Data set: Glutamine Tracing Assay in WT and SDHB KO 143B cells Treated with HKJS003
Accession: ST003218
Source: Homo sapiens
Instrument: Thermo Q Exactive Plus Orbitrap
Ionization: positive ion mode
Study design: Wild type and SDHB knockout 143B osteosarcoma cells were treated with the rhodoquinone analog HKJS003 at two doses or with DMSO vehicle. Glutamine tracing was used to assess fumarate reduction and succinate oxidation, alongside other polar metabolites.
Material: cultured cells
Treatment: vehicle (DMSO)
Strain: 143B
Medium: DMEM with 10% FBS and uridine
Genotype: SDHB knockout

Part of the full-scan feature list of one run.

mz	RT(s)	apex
158.137	590	3.1e4
221.075	590	3.0e4
377.229	590	2.9e4
210.099	591	8.9e4
211.096	591	6.4e4
276.155	593	2.6e5
529.987	593	2.0e5
205.082	593	1.6e5
273.037	593	1.3e5
336.105	593	4.2e4
220.170	593	3.7e4
142.142	593	3.4e4
251.185	593	3.0e4
166.046	593	3.0e4
464.084	593	3.0e4
627.949	594	1.2e5
97.028	594	8.1e4
567.970	594	7.2e4
546.999	594	6.4e4
129.066	594	5.1e4
556.052	594	4.9e4
532.979	594	4.8e4
236.165	594	4.5e4
459.068	594	3.6e4
610.184	594	3.4e4
88.079	594	3.2e4
383.218	594	3.2e4
174.113	594	3.1e4
511.991	596	3.7e5
553.061	596	1.9e5
187.013	596	1.3e5
573.991	596	9.8e4
532.963	596	8.6e4
725.927	596	6.6e4
533.962	596	5.8e4
168.978	596	5.0e4
734.063	596	3.5e4
166.123	596	3.4e4
614.484	596	3.3e4
525.030	596	3.2e4
107.071	596	3.0e4
529.971	597	3.9e5
570.999	597	2.9e5
205.155	597	1.6e5
139.053	597	8.3e4
260.197	597	6.0e4
72.045	597	4.3e4
140.050	597	3.5e4
220.133	597	3.2e4
213.099	599	4.8e5
123.056	599	3.7e5
438.379	599	7.4e4
89.037	599	5.8e4
274.972	599	4.3e4
261.156	599	4.2e4
429.279	599	3.7e4
131.156	599	3.0e4
612.121	600	2.8e5
97.029	600	1.9e5
176.038	600	1.7e5
567.063	600	1.6e5
184.082	600	6.2e4
346.126	600	5.9e4
665.040	600	5.2e4
137.065	600	5.1e4
502.987	600	4.6e4
212.085	600	4.4e4
199.133	600	4.0e4
589.045	601	3.1e5
426.992	601	1.4e5
450.067	601	1.2e5
207.998	601	9.3e4
809.011	601	4.1e4
184.133	601	2.9e4
133.086	601	2.7e4
611.027	603	7.2e4
196.077	603	5.2e4
292.982	603	4.8e4
168.139	603	4.3e4
132.056	603	3.8e4
208.133	603	3.2e4
344.228	603	2.8e4
191.066	604	3.0e5
293.137	604	8.0e4
134.045	604	7.3e4
192.063	604	6.7e4
137.059	604	6.1e4
319.114	604	5.6e4
294.140	604	4.4e4
118.090	604	4.4e4
168.978	604	3.8e4
186.124	604	3.3e4
313.176	604	3.0e4
295.143	606	2.0e5
291.130	606	1.9e5
195.080	606	7.8e4
222.116	606	7.3e4
337.172	606	7.0e4
290.146	606	5.0e4
255.195	606	4.6e4
310.098	606	4.4e4
158.137	606	3.6e4
348.070	606	3.2e4
536.374	606	3.0e4
274.015	607	9.1e4
364.065	607	5.2e4
74.118	607	2.7e4
132.077	607	2.6e4
303.048	609	1.3e5
267.108	609	9.0e4
319.161	609	5.2e4
139.098	609	4.6e4
232.170	609	3.5e4
241.216	609	3.4e4
154.098	609	3.4e4
113.091	609	3.2e4
343.040	609	3.0e4
178.127	609	2.5e4
309.166	610	5.5e4
192.175	610	2.5e4
116.053	612	3.9e4
258.207	612	3.3e4
135.081	612	3.2e4
234.185	612	2.5e4
243.027	613	4.4e5
261.037	613	4.1e5
98.985	613	3.8e5
207.005	613	2.5e5
140.011	613	2.1e5
305.001	613	1.6e5
109.029	613	1.1e5
521.067	613	1.0e5
298.993	613	8.0e4
543.049	613	7.6e4
565.031	613	5.1e4
99.045	613	4.8e4
220.118	613	3.8e4
206.190	613	3.6e4
85.029	613	3.5e4
236.165	613	2.9e4
427.095	615	3.0e5
432.112	615	2.3e5
278.064	615	2.2e5
433.109	615	1.6e5
333.058	615	1.2e5
355.173	615	9.9e4
356.169	615	7.6e4
428.093	615	7.6e4
284.053	615	5.6e4
440.963	615	5.3e4
156.133	615	5.0e4
360.996	615	4.2e4
120.091	615	3.6e4
137.108	615	3.2e4
194.154	615	3.1e4
155.107	615	3.1e4
310.115	616	1.2e5
744.083	616	1.1e5
618.074	616	6.9e4
483.015	616	4.3e4
304.025	616	4.2e4
454.094	616	3.8e4
70.049	616	3.7e4
132.166	616	3.6e4
212.106	616	3.3e4
186.124	616	2.9e4
148.061	617	3.4e5
144.048	617	2.5e5
327.080	617	1.6e5
617.948	617	9.9e4
311.112	617	8.3e4
705.939	617	6.5e4
706.369	617	5.5e4
436.342	617	4.4e4
89.068	617	3.7e4
133.080	617	3.4e4
185.184	617	3.4e4
141.091	617	2.9e4
72.045	617	2.8e4
343.054	617	2.8e4
138.066	617	2.5e4
175.144	619	2.8e5
289.131	619	2.8e5
277.103	619	1.1e5
190.108	619	9.2e4
284.114	619	9.1e4
405.023	619	8.9e4
402.978	619	8.1e4
618.199	619	6.2e4
482.406	619	5.9e4
449.077	619	4.5e4
358.234	619	4.2e4
183.169	619	4.0e4
570.458	619	3.8e4
140.986	619	3.5e4
172.147	619	3.3e4
263.133	619	2.9e4
288.134	620	3.8e5
283.117	620	1.6e5
286.127	620	8.2e4
